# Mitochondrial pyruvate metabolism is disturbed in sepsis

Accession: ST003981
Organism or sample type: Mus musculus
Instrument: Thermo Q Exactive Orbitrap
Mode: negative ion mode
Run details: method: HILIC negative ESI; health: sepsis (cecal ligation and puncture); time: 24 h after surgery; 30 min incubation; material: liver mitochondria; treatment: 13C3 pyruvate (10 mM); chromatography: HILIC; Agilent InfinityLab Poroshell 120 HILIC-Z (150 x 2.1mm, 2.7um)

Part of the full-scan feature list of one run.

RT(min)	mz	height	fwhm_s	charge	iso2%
9.64	235.108	2.0e6	15	-	-
9.64	300.048	1.1e6	21	-	-
9.64	197.006	6.3e5	37	-	-
9.65	138.067	1.6e7	10	-	-
9.65	96.970	1.5e7	16	-	-
9.65	169.012	2.7e6	43	-	-
9.65	166.018	1.7e6	15	-	-
9.65	240.870	8.6e5	48	-	-
9.65	432.046	8.4e5	29	-	-
9.65	142.051	7.9e5	64	-	-
9.65	137.064	6.6e5	16	-	-
9.67	244.093	1.0e6	14	-	-
9.69	75.009	1.3e7	89	-	-
9.69	90.019	1.3e7	3	-	-
9.69	117.919	5.4e5	56	-	-
9.70	130.944	8.6e6	24	-	-
9.71	99.009	1.8e6	3	-	-
9.72	171.030	1.1e6	61	-	-
9.72	214.181	7.3e5	43	-	-
9.72	102.028	5.4e5	60	-	-
9.74	136.040	9.2e5	435	-	-
9.75	78.959	1.3e7	9	-	-
9.75	192.988	3.2e6	12	-	-
9.75	310.101	1.5e6	12	-	-
9.75	108.996	1.2e6	14	-	-
9.75	220.983	1.1e6	12	-	-
9.75	101.934	6.5e5	59	-	-
9.75	195.963	5.2e5	13	-	-
9.76	100.934	5.7e6	62	-	-
9.76	94.981	4.7e6	44	-	-
9.77	304.033	2.1e6	16	-	-
9.77	161.914	1.2e6	39	-	-
9.78	289.122	1.8e6	13	1	-
9.78	89.015	1.8e6	3	-	-
9.78	188.962	7.9e5	12	-	-
9.78	352.156	6.9e5	30	-	-
9.80	78.959	1.5e7	5	-	-
9.80	130.944	8.5e6	13	-	-
9.80	119.035	8.0e6	18	-	-
9.80	105.038	3.7e6	14	-	-
9.80	147.057	3.2e6	16	1	-
9.80	103.031	2.6e6	14	-	-
9.80	113.024	2.5e6	54	-	-
9.80	132.923	2.0e6	59	-	-
9.80	151.071	1.1e6	16	-	-
9.80	150.067	1.0e6	17	-	-
9.80	113.926	9.7e5	60	-	-
9.80	131.944	9.6e5	57	-	-
9.80	244.959	7.0e5	11	-	-
9.80	222.977	6.4e5	11	-	-
9.81	99.009	1.9e6	60	-	-
9.81	216.048	1.2e6	10	-	-
9.81	160.062	1.1e6	26	-	-
9.81	173.053	6.1e5	9	-	-
9.82	352.206	5.6e5	12	-	-
9.82	254.024	5.3e5	10	-	-
9.83	200.017	3.3e6	10	-	-
9.83	174.996	2.0e6	10	-	-
9.83	188.017	6.2e5	12	-	-
9.83	170.043	6.1e5	10	-	-
9.86	149.064	1.9e6	16	-	-
9.87	172.022	9.5e6	12	-	-
9.87	89.016	6.7e6	4	-	-
9.87	223.993	4.8e6	10	-	-
9.87	186.006	2.0e6	11	-	-
9.87	349.231	6.7e5	12	-	-
9.87	147.977	6.6e5	12	-	-
9.88	432.134	2.1e6	13	1	-
9.88	209.977	1.1e6	43	-	-
9.88	266.978	9.3e5	11	-	-
9.88	365.154	6.3e5	11	-	-
9.88	285.029	5.9e5	9	-	-
9.88	265.980	1.3e6	11	-	-
9.88	267.975	5.4e5	13	-	-
9.91	131.035	4.4e6	128	-	-
9.91	316.033	1.9e6	11	-	-
9.91	187.995	1.5e6	23	-	-
9.91	134.895	1.5e6	56	-	-
9.91	432.269	5.8e5	13	-	-
9.91	298.980	5.2e5	11	-	-
9.92	161.046	6.2e6	100	-	-
9.92	202.011	5.2e6	13	-	-
9.92	145.051	3.4e6	77	1	-
9.92	130.051	1.4e6	26	-	-
9.92	296.984	1.1e6	13	-	-
9.92	327.989	8.7e5	41	-	-
9.92	219.000	7.0e5	50	-	-
9.92	265.139	6.3e5	19	-	-
9.94	364.241	5.3e5	17	-	-
9.97	380.237	6.4e6	18	1	-
9.98	133.051	4.1e6	72	-	-
9.98	157.087	1.3e6	147	-	-
9.98	297.982	7.5e5	15	-	-
9.99	213.078	5.6e5	5	-	-
10.01	205.031	5.2e5	24	-	-
10.02	145.051	2.8e6	3	-	-
10.02	328.987	9.7e5	36	-	-
10.05	181.045	5.0e6	7	-	-
10.08	161.045	5.2e6	5	-	-
10.08	115.040	2.8e6	4	-	-
10.11	217.065	3.3e6	6	-	-
10.12	181.045	6.1e6	5	-	-
10.12	133.051	3.5e6	2	-	-
10.17	116.928	6.9e6	5	-	-
10.17	115.040	3.4e6	6	-	-
10.17	189.944	1.1e6	29	-	-
10.17	144.006	7.7e5	24	-	-
10.18	119.035	7.0e6	5	-	-
10.18	161.045	5.8e6	4	-	-
10.18	133.051	4.6e6	8	-	-
10.18	122.025	4.5e6	5	-	-
10.18	89.025	4.5e6	13	-	-
10.18	145.051	3.4e6	8	-	-
10.18	221.037	1.2e6	21	-	-
10.18	252.071	8.6e5	30	-	-
10.18	239.047	5.2e5	18	-	-
10.20	115.040	2.7e6	2	-	-
10.21	213.078	5.5e5	6	-	-
10.22	103.040	5.4e6	2	-	-
10.22	270.081	9.7e5	41	-	-
10.23	90.010	1.5e6	3	-	-
10.23	90.028	1.3e6	6	-	-
10.23	305.017	6.9e5	16	-	-
10.23	90.006	6.4e5	6	-	-
10.23	90.031	5.4e5	7	-	-
10.24	199.055	1.1e7	23	-	-
10.24	181.045	8.5e6	6	-	-
10.24	119.035	6.2e6	3	-	-
10.24	122.045	5.8e6	16	-	-
10.24	217.065	5.4e6	11	-	-
10.24	145.051	3.3e6	9	-	-
10.24	231.081	2.1e6	26	-	-
10.24	87.045	1.7e6	3	-	-
10.24	90.013	1.1e6	5	-	-
10.24	90.135	9.6e5	11	-	-
10.24	162.020	8.5e5	275	-	-
10.24	259.021	8.1e5	11	-	-
10.24	273.037	7.5e5	14	-	-
10.24	89.903	7.3e5	8	-	-
10.25	89.996	1.5e6	5	-	-
10.25	91.023	1.3e6	24	-	-
10.25	398.248	8.3e5	27	-	-
10.25	184.007	5.2e5	121	-	-
10.26	221.970	7.6e5	16	-	-
10.29	92.023	9.0e6	30	-	-
10.29	119.035	6.0e6	5	-	-
10.29	212.075	6.0e6	13	1	-
10.29	161.046	5.1e6	9	-	-
10.29	122.045	4.9e6	3	-	-
10.29	181.045	8.0e6	4	-	-
10.29	116.929	5.8e6	9	-	-
10.29	198.052	5.6e5	22	-	-
10.30	122.025	3.8e6	8	-	-
10.30	207.954	5.3e5	21	-	-
10.31	204.087	3.4e6	23	-	-
10.31	169.062	1.0e6	150	-	-
10.31	151.040	8.4e5	882	-	-
10.32	107.026	8.9e5	23	-	-
10.33	217.065	4.4e6	6	-	-
10.34	138.067	1.3e7	6	-	-
10.35	116.929	6.1e6	3	-	-
10.35	133.051	3.8e6	8	-	-
10.38	122.045	3.7e6	3	-	-
10.38	87.045	1.7e6	3	-	-
10.38	662.102	1.1e6	11	-	-
10.39	213.078	5.6e5	4	-	-
10.42	161.046	6.0e6	6	-	-
10.42	115.921	5.7e6	8	-	-
10.42	145.051	3.1e6	9	-	-
10.43	404.103	5.8e5	80	-	-
10.47	122.025	3.7e6	3	-	-
10.47	87.045	1.9e6	3	-	-
10.47	213.078	5.6e5	7	-	-
10.49	146.966	1.2e6	20	-	-
10.49	322.043	5.4e5	22	-	-
10.50	340.116	1.8e6	12	-	-
10.51	137.064	1.1e6	14	-	-
10.51	90.028	1.0e6	7	-	-
10.51	89.996	9.1e5	5	-	-
10.52	119.035	5.8e6	7	-	-
10.53	313.098	1.1e6	11	1	-
10.53	90.041	9.3e5	7	-	-
10.53	90.028	7.7e5	5	-	-
10.53	575.349	5.9e5	14	1	-
10.53	201.088	5.2e5	14	-	-
10.55	115.921	8.9e6	8	-	-
10.55	368.147	2.2e6	11	1	-
10.56	296.984	5.8e5	17	-	-
10.58	213.078	5.5e5	6	-	-
10.59	115.921	1.1e7	2	-	-
10.59	202.023	2.2e6	52	-	-
10.59	316.033	1.9e6	13	-	-
10.60	229.011	4.9e6	25	1	-
10.60	277.122	1.5e6	15	-	-
10.60	265.980	6.3e5	18	-	-
10.61	249.144	6.1e5	21	-	-
10.63	103.040	1.2e7	15	-	-
10.63	186.007	1.7e6	17	-	-
10.63	265.139	1.0e6	19	-	-
10.64	115.921	1.4e7	3	-	-
